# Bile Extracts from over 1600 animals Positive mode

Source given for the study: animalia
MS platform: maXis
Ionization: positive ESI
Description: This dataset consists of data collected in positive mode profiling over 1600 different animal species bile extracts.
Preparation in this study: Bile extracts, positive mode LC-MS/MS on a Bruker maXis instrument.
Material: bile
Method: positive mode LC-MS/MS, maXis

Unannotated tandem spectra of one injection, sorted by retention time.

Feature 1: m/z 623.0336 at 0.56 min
- LARGE (over 50%): 540.0056; 623.0323
- MEDIUM (10 to 50%): 477.9893; 558.0178; 475.9963; 393.9696; 455.9888; 413.9775; 415.9700; 331.9535; 541.0123
- SMALL (up to 10%): 351.9583; 289.9418; 457.9836

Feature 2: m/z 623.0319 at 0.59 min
- LARGE (over 50%): 540.0052; 623.0315
- MEDIUM (10 to 50%): 558.0186; 477.9889; 393.9697; 475.9934; 455.9873; 413.9770; 415.9718; 331.9515; 541.0087
- SMALL (up to 10%): 351.9598; 457.9815; 289.9464

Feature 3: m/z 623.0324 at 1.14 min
- LARGE (over 50%): 540.0054; 623.0316
- MEDIUM (10 to 50%): 477.9879; 558.0175; 475.9943; 393.9703; 455.9877; 415.9730; 413.9770; 331.9532; 541.0062
- SMALL (up to 10%): 351.9603; 289.9422; 457.9856

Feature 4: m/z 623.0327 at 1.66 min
- LARGE (over 50%): 540.0079; 623.0319
- MEDIUM (10 to 50%): 477.9883; 558.0180; 475.9943; 393.9690; 455.9864; 413.9778; 541.0090; 415.9736; 331.9553
- SMALL (up to 10%): 351.9598; 289.9416; 457.9835

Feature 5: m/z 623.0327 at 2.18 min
- LARGE (over 50%): 540.0060; 623.0337
- MEDIUM (10 to 50%): 477.9894; 558.0188; 475.9933; 393.9717; 455.9865; 415.9720; 413.9775; 541.0089; 331.9531
- SMALL (up to 10%): 351.9600; 289.9429; 457.9817

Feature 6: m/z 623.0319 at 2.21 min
- LARGE (over 50%): 540.0054; 623.0310
- MEDIUM (10 to 50%): 477.9885; 558.0162; 393.9704; 475.9952; 455.9869; 413.9773; 415.9719; 331.9546; 541.0101
- SMALL (up to 10%): 289.9434; 351.9550; 353.9566

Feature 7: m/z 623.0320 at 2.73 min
- LARGE (over 50%): 540.0076; 623.0307
- MEDIUM (10 to 50%): 477.9897; 558.0156; 393.9705; 475.9908; 455.9906; 415.9710; 413.9748; 541.0122; 331.9538
- SMALL (up to 10%): 351.9613; 457.9818; 289.9434

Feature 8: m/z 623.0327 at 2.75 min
- LARGE (over 50%): 540.0058; 623.0322
- MEDIUM (10 to 50%): 477.9890; 558.0177; 393.9697; 475.9943; 455.9864; 413.9771; 331.9554; 415.9702; 541.0081; 351.9620; 289.9425
- SMALL (up to 10%): 457.9828

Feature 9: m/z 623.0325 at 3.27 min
- LARGE (over 50%): 540.0060; 623.0342
- MEDIUM (10 to 50%): 477.9892; 558.0174; 475.9937; 393.9709; 455.9874; 415.9717; 413.9743; 331.9528; 541.0095
- SMALL (up to 10%): 351.9609; 457.9808; 289.9426

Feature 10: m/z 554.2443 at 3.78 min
- LARGE (over 50%): 554.2449
- MEDIUM (10 to 50%): 500.2101; 518.2139; 536.2475; 537.2418
- SMALL (up to 10%): 519.2122; 500.1099; 537.1578; 501.2221; 373.2127; 500.1645; 536.1898; 237.0611

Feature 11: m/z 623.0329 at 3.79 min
- LARGE (over 50%): 540.0074; 623.0329
- MEDIUM (10 to 50%): 477.9898; 558.0150; 475.9926; 393.9709; 455.9874; 413.9767; 415.9721; 331.9542; 541.0125
- SMALL (up to 10%): 351.9588; 289.9449; 287.9464

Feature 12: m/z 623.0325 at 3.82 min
- LARGE (over 50%): 540.0063; 623.0325
- MEDIUM (10 to 50%): 477.9903; 558.0182; 475.9891; 393.9713; 455.9893; 413.9755; 415.9733; 331.9517; 541.0096; 351.9567
- SMALL (up to 10%): 289.9445; 478.9849

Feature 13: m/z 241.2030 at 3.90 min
- LARGE (over 50%): 123.1153
- MEDIUM (10 to 50%): 140.1435; 203.1284; 95.0837
- SMALL (up to 10%): 121.0969; 139.1097; 108.0933; 124.1180; 185.1180; 184.1318; 158.1558; 133.1028; 96.0769; 95.0438

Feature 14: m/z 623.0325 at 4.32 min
- LARGE (over 50%): 540.0062; 623.0317
- MEDIUM (10 to 50%): 477.9871; 558.0154; 475.9912; 393.9710; 455.9876; 415.9724; 413.9739; 331.9532; 541.0079
- SMALL (up to 10%): 351.9574; 457.9842; 289.9413

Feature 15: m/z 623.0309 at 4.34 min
- LARGE (over 50%): 623.0336; 540.0059
- MEDIUM (10 to 50%): 477.9880; 558.0152; 475.9929; 393.9672; 455.9878; 415.9687; 413.9755
- SMALL (up to 10%): 331.9510; 457.9856; 541.0082; 351.9591; 289.9434

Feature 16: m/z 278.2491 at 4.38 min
- LARGE (over 50%): 219.1755
- MEDIUM (10 to 50%): 203.1456; 220.1724
- SMALL (up to 10%): 219.0569; 219.1287; 204.1373; 238.0524; 201.0536; 219.0913; 203.0851; 221.1931; 115.0621

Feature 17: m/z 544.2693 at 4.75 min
- LARGE (over 50%): 544.2693
- SMALL (up to 10%): 542.2564; 524.2330; 257.1231; 526.2628; 508.2085; 330.9478; 336.1745; 227.1067

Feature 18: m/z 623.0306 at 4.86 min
- LARGE (over 50%): 540.0060; 623.0305
- MEDIUM (10 to 50%): 477.9891; 558.0165; 393.9689; 475.9922; 455.9855; 413.9775; 415.9695; 541.0080; 331.9499; 351.9598
- SMALL (up to 10%): 289.9440; 457.9818

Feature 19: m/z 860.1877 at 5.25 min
- LARGE (over 50%): 239.1597
- MEDIUM (10 to 50%): 644.0082; 240.1586; 241.0695
- SMALL (up to 10%): 239.0988; 181.0492; 502.9508; 616.4663; 136.0056; 518.8575; 681.2748

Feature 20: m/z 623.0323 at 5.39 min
- LARGE (over 50%): 540.0063; 623.0324
- MEDIUM (10 to 50%): 477.9889; 558.0192; 393.9701; 475.9948; 455.9816; 413.9738; 541.0081; 351.9604; 415.9685; 331.9518
- SMALL (up to 10%): 289.9460; 478.9913

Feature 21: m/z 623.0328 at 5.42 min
- LARGE (over 50%): 540.0060; 623.0327
- MEDIUM (10 to 50%): 477.9906; 558.0148; 475.9947; 393.9697; 455.9850; 413.9765; 331.9521; 541.0109; 415.9712; 351.9608
- SMALL (up to 10%): 289.9461; 353.9591

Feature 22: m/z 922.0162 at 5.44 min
- LARGE (over 50%): 922.0128
- SMALL (up to 10%): 799.3937; 790.0010; 296.8210; 789.9432

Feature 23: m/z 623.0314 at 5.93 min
- LARGE (over 50%): 540.0063; 623.0297
- MEDIUM (10 to 50%): 477.9909; 558.0135; 393.9708; 475.9956; 455.9836; 541.0030; 331.9521; 413.9755
- SMALL (up to 10%): 415.9671; 289.9417; 351.9583; 353.9579

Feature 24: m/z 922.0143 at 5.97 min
- LARGE (over 50%): 922.0129
- SMALL (up to 10%): 301.1283; 298.1281; 206.0656; 319.2718; 107.9555; 677.9805; 192.1535; 301.0898

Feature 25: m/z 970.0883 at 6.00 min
- LARGE (over 50%): 349.0558
- MEDIUM (10 to 50%): 644.0174; 350.0560; 348.9891
- SMALL (up to 10%): 367.0586; 135.0018; 852.7393

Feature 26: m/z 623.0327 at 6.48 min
- LARGE (over 50%): 540.0070; 623.0288
- MEDIUM (10 to 50%): 477.9865; 558.0186; 393.9672; 475.9908; 455.9875; 415.9734; 413.9800; 331.9540
- SMALL (up to 10%): 541.0173; 351.9612; 395.9637; 457.9840

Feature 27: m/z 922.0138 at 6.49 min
- LARGE (over 50%): 922.0164; 301.1384
- MEDIUM (10 to 50%): 302.1490
- SMALL (up to 10%): 301.0637; 644.0086; 303.1355

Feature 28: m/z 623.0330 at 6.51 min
- LARGE (over 50%): 540.0079; 623.0308
- MEDIUM (10 to 50%): 477.9891; 558.0173; 475.9934; 393.9686; 455.9840; 415.9702; 331.9536
- SMALL (up to 10%): 351.9572; 541.0090; 413.9793; 539.9135; 125.9907

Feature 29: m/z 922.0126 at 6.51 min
- LARGE (over 50%): 922.0189; 301.1373
- MEDIUM (10 to 50%): 302.1406
- SMALL (up to 10%): 303.1441; 790.0082; 677.9476; 241.0650; 288.9211; 694.7352; 487.0500; 319.1499; 305.1693

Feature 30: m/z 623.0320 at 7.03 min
- LARGE (over 50%): 623.0325; 540.0074
- MEDIUM (10 to 50%): 477.9889; 558.0172; 475.9944; 455.9856; 393.9711; 413.9801; 541.0066; 415.9739; 351.9535; 395.9686; 331.9467
- SMALL (up to 10%): 478.9856

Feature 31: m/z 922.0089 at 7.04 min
- LARGE (over 50%): 301.1300; 302.1437
- MEDIUM (10 to 50%): 790.0315; 200.9462; 565.9556; 472.9065; 148.9881; 368.3323; 378.9142; 491.2302; 308.0190; 710.6663; 301.2035

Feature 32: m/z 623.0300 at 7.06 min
- LARGE (over 50%): 623.0312; 540.0045
- MEDIUM (10 to 50%): 477.9883; 558.0108; 475.9928; 393.9641; 541.0082; 455.9901; 415.9709; 331.9517; 413.9762; 289.9414; 351.9622
- SMALL (up to 10%): 287.9501

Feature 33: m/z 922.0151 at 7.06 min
- LARGE (over 50%): 922.0156
- MEDIUM (10 to 50%): 301.1333; 302.1393
- SMALL (up to 10%): 532.2684; 134.9990; 226.9484; 326.8910; 448.8936; 452.0758; 726.5405; 295.1755; 303.1084; 158.9618; 142.9463

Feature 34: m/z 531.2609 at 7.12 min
- LARGE (over 50%): 531.2594
- SMALL (up to 10%): 375.1678; 200.9566; 336.2562

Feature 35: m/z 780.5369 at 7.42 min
- LARGE (over 50%): 184.0727
- MEDIUM (10 to 50%): 146.9837; 597.4625; 721.4806
- SMALL (up to 10%): 575.4724; 666.5048; 598.4810; 542.4973; 721.3623; 722.4811; 129.0521; 723.5082; 441.2304; 466.3398

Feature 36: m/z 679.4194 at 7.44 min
- LARGE (over 50%): 679.4180
- SMALL (up to 10%): 184.0740; 200.9506; 677.3956; 134.9908; 301.1774; 185.0887; 219.1746; 401.2302; 158.9662; 289.2092; 371.2948; 134.1066; 536.4664

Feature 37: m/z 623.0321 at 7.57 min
- LARGE (over 50%): 540.0043; 623.0344
- MEDIUM (10 to 50%): 558.0137; 477.9857; 393.9661; 455.9840; 475.9950; 331.9514; 413.9751; 415.9738; 541.0024; 351.9582; 289.9459
- SMALL (up to 10%): 125.9922

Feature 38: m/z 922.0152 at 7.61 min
- LARGE (over 50%): 922.0134
- MEDIUM (10 to 50%): 301.1448
- SMALL (up to 10%): 336.9094; 790.0137; 200.9510; 788.5211; 809.5805; 226.9405; 320.9634; 175.0434; 218.8772; 387.2262; 512.1093

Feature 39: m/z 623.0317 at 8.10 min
- LARGE (over 50%): 540.0079; 623.0302
- MEDIUM (10 to 50%): 477.9891; 393.9684; 558.0168; 475.9931; 413.9720; 415.9723; 455.9852; 287.9468; 457.9767
- SMALL (up to 10%): 541.0060; 331.9549; 204.9735

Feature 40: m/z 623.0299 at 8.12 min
- LARGE (over 50%): 540.0038; 623.0280
- MEDIUM (10 to 50%): 477.9877; 393.9676; 558.0186; 455.9912; 475.9997; 541.0073; 415.9715; 351.9601; 413.9778; 331.9546; 289.9429
- SMALL (up to 10%): 373.9631

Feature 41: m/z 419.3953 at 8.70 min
- LARGE (over 50%): 149.0224
- MEDIUM (10 to 50%): 226.9550; 225.1125; 184.8864; 158.9600
- SMALL (up to 10%): 150.0300; 216.9274; 130.9811

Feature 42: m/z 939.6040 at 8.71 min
- LARGE (over 50%): 939.5978; 937.5879
- MEDIUM (10 to 50%): 200.9546; 216.9229; 158.9615
- SMALL (up to 10%): 937.3702; 270.9699; 226.9408; 174.9511; 300.8035; 462.9191; 462.8889; 809.5888; 218.9307

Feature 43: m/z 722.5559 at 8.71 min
- LARGE (over 50%): 722.5554
- MEDIUM (10 to 50%): 184.0737; 200.9497; 226.9523
- SMALL (up to 10%): 441.2998; 301.1476; 216.9259; 441.2328; 328.9043; 310.9236; 198.8556; 666.4868; 334.8368; 190.9263

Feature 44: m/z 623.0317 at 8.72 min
- LARGE (over 50%): 540.0089; 623.0347
- MEDIUM (10 to 50%): 558.0170; 477.9865; 455.9816; 475.9835; 226.9517; 413.9731; 393.9638; 415.9713; 541.0026; 287.9481
- SMALL (up to 10%): 158.9674; 395.9729

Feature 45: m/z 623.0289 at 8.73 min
- LARGE (over 50%): 623.0333; 540.0050; 477.9856
- MEDIUM (10 to 50%): 393.9702; 558.0176; 455.9830; 415.9738; 216.9253; 475.9824; 226.9530; 541.0207
- SMALL (up to 10%): 457.9839; 289.9402; 351.9568

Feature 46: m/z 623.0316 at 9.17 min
- LARGE (over 50%): 623.0336; 539.9987; 226.9473; 216.9221
- MEDIUM (10 to 50%): 158.9620; 477.9881; 393.9713; 558.0194; 455.9682; 475.9937; 218.9169; 541.0063; 539.9181; 349.9610

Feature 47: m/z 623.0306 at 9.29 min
- LARGE (over 50%): 540.0069; 623.0380; 226.9494; 558.0213
- MEDIUM (10 to 50%): 216.9143; 477.9820; 158.9626; 393.9736; 455.9827; 373.9651; 331.9660; 477.9483; 331.9406; 351.9472

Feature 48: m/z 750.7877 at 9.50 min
- LARGE (over 50%): 216.9207; 226.9519
- MEDIUM (10 to 50%): 218.9110; 344.8612; 206.8926; 352.8948; 158.9606; 342.8641
- SMALL (up to 10%): 354.8811; 227.9606; 291.8682; 200.9345; 208.8885; 288.9691

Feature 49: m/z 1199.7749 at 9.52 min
- LARGE (over 50%): 1199.7759
- SMALL (up to 10%): 1197.7748; 729.2896; 226.9340; 259.1419; 564.2340; 808.5856; 723.9427

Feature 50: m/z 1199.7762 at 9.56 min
- LARGE (over 50%): 1199.7755
- MEDIUM (10 to 50%): 226.9474
- SMALL (up to 10%): 216.9222; 1197.7260; 590.8317; 329.2498; 395.7889; 402.8183; 413.1396; 177.0116; 390.9061

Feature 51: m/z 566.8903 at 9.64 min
- LARGE (over 50%): 158.9633; 226.9525
- MEDIUM (10 to 50%): 227.9627; 218.9168
- SMALL (up to 10%): 200.9482; 176.0610; 276.8564; 98.0452; 302.9326; 162.9846; 190.0582; 565.3026

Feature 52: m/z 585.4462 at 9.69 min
- LARGE (over 50%): 585.4474
- SMALL (up to 10%): 529.3812; 107.9669; 132.9849; 190.9252; 200.9556; 216.9255; 582.4629; 530.3535; 244.0566; 248.8861; 179.0200; 158.9677; 216.8945

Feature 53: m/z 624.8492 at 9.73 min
- LARGE (over 50%): 622.0284
- MEDIUM (10 to 50%): 226.9487; 216.9236; 623.0305; 158.9669; 540.0045
- SMALL (up to 10%): 200.9537; 539.9559; 218.9210; 477.9925; 413.9754; 331.9556; 540.9853; 558.0266

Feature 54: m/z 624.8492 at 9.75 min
- LARGE (over 50%): 622.0288; 226.9502
- MEDIUM (10 to 50%): 216.9203; 158.9605; 623.0367; 623.0182; 218.9174; 539.9973
- SMALL (up to 10%): 393.9601; 621.8838; 475.9861; 477.9852; 200.9549; 558.0169

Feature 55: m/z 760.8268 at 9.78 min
- LARGE (over 50%): 226.9487; 216.9225
- MEDIUM (10 to 50%): 158.9678; 352.8956; 218.9204; 184.0712
- SMALL (up to 10%): 208.8843; 227.9551; 243.9375; 420.8841; 362.9331; 422.8876; 216.8685; 294.9427

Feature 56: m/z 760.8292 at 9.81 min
- LARGE (over 50%): 226.9524; 216.9205
- MEDIUM (10 to 50%): 158.9619; 218.9230; 184.0775; 362.9342; 352.8936
- SMALL (up to 10%): 420.8734; 226.8922; 354.8923; 176.0641; 227.9605; 200.9555; 559.4967

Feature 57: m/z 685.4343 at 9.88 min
- LARGE (over 50%): 685.4343

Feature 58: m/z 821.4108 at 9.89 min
- LARGE (over 50%): 685.4378; 686.4434
- MEDIUM (10 to 50%): 216.9228; 226.9496; 687.4316; 157.0804
- SMALL (up to 10%): 218.9187; 158.9674; 685.2960; 410.8572; 294.9336; 342.8667; 200.9483; 362.9375

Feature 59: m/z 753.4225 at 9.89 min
- LARGE (over 50%): 685.4388; 686.4381
- MEDIUM (10 to 50%): 216.9200; 226.9514; 687.4449; 218.9197
- SMALL (up to 10%): 686.2877; 158.9622; 227.9593; 685.2698; 284.9067; 412.8471; 176.0617; 726.4521

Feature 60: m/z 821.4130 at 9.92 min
- LARGE (over 50%): 226.9486; 216.9227; 685.4352
- MEDIUM (10 to 50%): 686.4456; 218.9168; 158.9624; 352.8990; 685.3321; 344.8687; 410.8578; 420.8923
- SMALL (up to 10%): 362.9253; 686.3777; 176.0399

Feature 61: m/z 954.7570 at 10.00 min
- LARGE (over 50%): 226.9491
- MEDIUM (10 to 50%): 158.9616; 420.8828; 352.8967; 216.9161; 200.9530; 410.8533; 226.9127
- SMALL (up to 10%): 286.9131; 422.8869; 270.9754; 208.8935; 218.8818; 204.0624

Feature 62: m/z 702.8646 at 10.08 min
- LARGE (over 50%): 226.9499
- MEDIUM (10 to 50%): 158.9608; 227.9558
- SMALL (up to 10%): 216.9187; 362.9125; 294.9404; 270.9791; 226.8829; 158.9190; 234.9335; 176.0602; 162.0420; 134.9984; 252.1101

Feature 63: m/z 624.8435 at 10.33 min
- LARGE (over 50%): 622.0266; 226.9512; 216.9221
- MEDIUM (10 to 50%): 158.9656; 621.9328; 623.0350; 539.9828; 475.9832; 477.9838; 218.9169
- SMALL (up to 10%): 216.8865; 558.0082; 289.9371; 622.9805

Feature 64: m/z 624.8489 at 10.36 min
- LARGE (over 50%): 622.0246; 226.9493; 216.9214
- MEDIUM (10 to 50%): 158.9635; 539.9991; 623.0281; 218.9205; 558.0076
- SMALL (up to 10%): 289.9350; 294.9339; 456.0009; 622.9240; 476.0031; 393.9635

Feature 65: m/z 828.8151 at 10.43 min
- LARGE (over 50%): 226.9506
- MEDIUM (10 to 50%): 216.9225; 352.8919; 158.9642; 362.9139; 420.8838; 354.8911; 218.9166; 430.9191; 216.8902
- SMALL (up to 10%): 422.8678; 488.8743; 294.9402; 352.8595

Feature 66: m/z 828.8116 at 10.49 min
- LARGE (over 50%): 226.9523
- MEDIUM (10 to 50%): 216.9210; 352.8993; 420.8859; 362.9214; 158.9571
- SMALL (up to 10%): 218.9223; 422.8768; 354.8975; 294.9425; 135.0066; 216.8779; 200.9540; 159.0061

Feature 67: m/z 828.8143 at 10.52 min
- LARGE (over 50%): 226.9538
- MEDIUM (10 to 50%): 216.9250; 420.8789; 158.9652; 362.9284; 218.9200; 352.8985
- SMALL (up to 10%): 354.8969; 294.9486; 352.8628; 430.9160; 286.9783; 158.9341; 294.8889

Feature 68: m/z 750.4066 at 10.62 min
- LARGE (over 50%): 709.3806; 711.3806; 710.3844
- MEDIUM (10 to 50%): 712.3821
- SMALL (up to 10%): 216.9237; 711.2426; 226.9552; 226.9387; 694.3585; 713.3810; 709.1570; 270.9781; 616.5526; 135.0034

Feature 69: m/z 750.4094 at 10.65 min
- LARGE (over 50%): 709.3813; 711.3809
- MEDIUM (10 to 50%): 710.3852; 712.3788
- SMALL (up to 10%): 226.9511; 750.4133; 693.3531; 709.2268; 713.3977; 216.9261; 158.9593; 694.3455; 712.2272; 653.3058

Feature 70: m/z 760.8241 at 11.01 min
- LARGE (over 50%): 226.9523
- MEDIUM (10 to 50%): 216.9214; 158.9617; 135.0022; 184.0744; 420.8635; 218.9147; 270.9717; 362.9248
- SMALL (up to 10%): 352.8936; 284.9586; 217.0793; 430.9113; 226.9012

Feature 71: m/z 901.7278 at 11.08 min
- LARGE (over 50%): 226.9512; 901.7260
- MEDIUM (10 to 50%): 362.9317; 158.9635; 294.9358; 621.4865; 834.6793; 622.5018; 599.4982; 430.9055; 600.4808; 216.9267; 835.6731
- SMALL (up to 10%): 422.8795

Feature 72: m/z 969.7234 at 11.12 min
- LARGE (over 50%): 901.7231; 902.7335
- MEDIUM (10 to 50%): 226.9507; 903.7260; 362.9267; 622.5030; 430.9141; 621.4740; 599.5097; 362.8925; 835.7040
- SMALL (up to 10%): 903.6099; 904.7658; 902.6086

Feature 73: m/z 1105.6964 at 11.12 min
- LARGE (over 50%): 226.9509
- MEDIUM (10 to 50%): 158.9647; 901.7334; 227.9612; 430.9171
- SMALL (up to 10%): 362.9239; 902.7249; 498.8911; 226.8969; 770.8411; 566.8902; 159.9616; 420.8887; 599.4535

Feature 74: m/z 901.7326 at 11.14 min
- LARGE (over 50%): 901.7251
- MEDIUM (10 to 50%): 621.4872; 226.9464; 600.5148; 622.4810; 599.5173; 352.9042
- SMALL (up to 10%): 834.6771; 135.1103; 835.6995; 216.9173; 294.9346; 599.4771; 158.9471

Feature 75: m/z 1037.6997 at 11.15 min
- LARGE (over 50%): 901.7255; 902.7300
- MEDIUM (10 to 50%): 226.9522; 903.7267; 903.6829; 430.9062
- SMALL (up to 10%): 621.4845; 901.5489; 904.7369; 158.9674; 622.4866; 362.9107; 159.9665; 294.9463

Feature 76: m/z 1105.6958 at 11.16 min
- LARGE (over 50%): 226.9518; 158.9642
- MEDIUM (10 to 50%): 901.7308
- SMALL (up to 10%): 362.9254; 902.7365; 227.9519; 430.8955; 498.9064; 621.4519; 901.4928; 903.7415; 566.9028; 904.6233; 304.2036

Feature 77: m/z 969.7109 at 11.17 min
- LARGE (over 50%): 901.7253; 902.7315
- MEDIUM (10 to 50%): 901.6192; 903.7292; 226.9532; 621.4674; 599.4965
- SMALL (up to 10%): 622.4827; 834.7114; 621.4160; 600.5029; 294.9458; 902.5804; 901.4968

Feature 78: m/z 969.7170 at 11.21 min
- LARGE (over 50%): 901.7283; 902.7297
- MEDIUM (10 to 50%): 621.4802; 903.7550; 903.7066
- SMALL (up to 10%): 600.5026; 599.5030; 622.4857; 623.4811; 901.5374; 904.7509; 226.9536; 902.5640; 901.4458

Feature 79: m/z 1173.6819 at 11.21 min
- LARGE (over 50%): 226.9513
- MEDIUM (10 to 50%): 294.9363; 158.9581; 901.7188
- SMALL (up to 10%): 902.7302; 200.9557; 228.9544; 622.4713; 901.5997; 498.8704; 295.9411; 227.9617

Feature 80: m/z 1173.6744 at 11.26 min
- LARGE (over 50%): 226.9505
- MEDIUM (10 to 50%): 294.9393; 158.9629; 901.7375
- SMALL (up to 10%): 902.7349; 902.7055; 904.7596; 901.5864; 158.9310; 228.9572; 227.9518; 430.9166

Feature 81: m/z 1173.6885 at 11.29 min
- LARGE (over 50%): 226.9509
- MEDIUM (10 to 50%): 294.9412; 158.9652; 901.7225
- SMALL (up to 10%): 902.7406; 226.8860; 902.6609; 903.7330; 901.5855; 227.9534; 228.9519; 295.9443

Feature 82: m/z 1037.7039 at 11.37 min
- LARGE (over 50%): 901.7303; 902.7326
- MEDIUM (10 to 50%): 903.7294; 621.4806
- SMALL (up to 10%): 901.5625; 599.5081; 902.5612; 901.5154; 622.4569; 600.4908; 622.4977; 901.4058; 621.4149; 158.9666

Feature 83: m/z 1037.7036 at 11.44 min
- LARGE (over 50%): 901.7234; 902.7297
- MEDIUM (10 to 50%): 621.4903; 903.7307; 622.4849; 901.5767
- SMALL (up to 10%): 621.4258; 901.4612; 226.9496; 903.6685; 599.4695; 303.2228; 904.7491; 622.3989

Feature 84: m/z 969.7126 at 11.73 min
- LARGE (over 50%): 901.7264; 902.7314
- MEDIUM (10 to 50%): 226.9441; 903.7245; 362.9271; 622.4797; 430.9065
- SMALL (up to 10%): 498.9097; 619.4817; 225.0885; 158.9669; 621.4933; 904.7275; 294.9456

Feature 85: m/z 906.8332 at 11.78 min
- LARGE (over 50%): 226.9509
- MEDIUM (10 to 50%): 430.9115; 362.9268; 294.9418; 158.9671
- SMALL (up to 10%): 492.3589; 430.8534; 498.9191; 298.0218; 498.8808; 227.9504; 903.6826; 226.8628; 566.8719

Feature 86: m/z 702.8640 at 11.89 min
- LARGE (over 50%): 226.9508
- MEDIUM (10 to 50%): 158.9625; 362.9244
- SMALL (up to 10%): 294.9339; 227.9563; 430.9092; 298.0076; 226.8548; 362.8828; 298.0357; 363.9330; 162.0464; 295.0735; 360.9777

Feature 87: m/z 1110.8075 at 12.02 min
- LARGE (over 50%): 226.9520; 430.9092; 362.9241
- MEDIUM (10 to 50%): 498.9024; 566.8895; 634.8760; 158.9599; 294.9478
- SMALL (up to 10%): 702.8725; 702.8206; 294.8957; 567.8994; 499.8804; 770.8470

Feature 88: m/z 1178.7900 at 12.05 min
- LARGE (over 50%): 226.9532; 430.9058; 362.9206
- MEDIUM (10 to 50%): 566.8854; 498.8899; 634.8737; 702.8812; 294.9331; 158.9607; 362.8772
- SMALL (up to 10%): 770.8613; 566.8351; 431.9178; 770.8260

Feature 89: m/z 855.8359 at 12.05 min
- LARGE (over 50%): 226.9502
- MEDIUM (10 to 50%): 243.9395; 362.9258; 311.9355; 158.9562; 294.9437; 379.9190; 447.8963; 134.9988
- SMALL (up to 10%): 312.0214; 586.9923; 380.9228; 515.8864; 200.9484

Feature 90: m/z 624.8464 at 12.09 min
- LARGE (over 50%): 622.0225; 226.9505
- MEDIUM (10 to 50%): 216.9213; 158.9642; 540.0043; 200.9526; 218.9144; 623.0450
- SMALL (up to 10%): 227.9552; 477.9854; 622.9955; 476.0076; 558.0233; 270.9832

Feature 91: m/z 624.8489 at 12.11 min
- LARGE (over 50%): 622.0284
- MEDIUM (10 to 50%): 226.9513; 216.9212; 158.9649; 218.9191; 623.0349; 540.0060; 558.0030
- SMALL (up to 10%): 200.9503; 621.9230; 354.8888; 283.2634; 352.9005; 415.9831
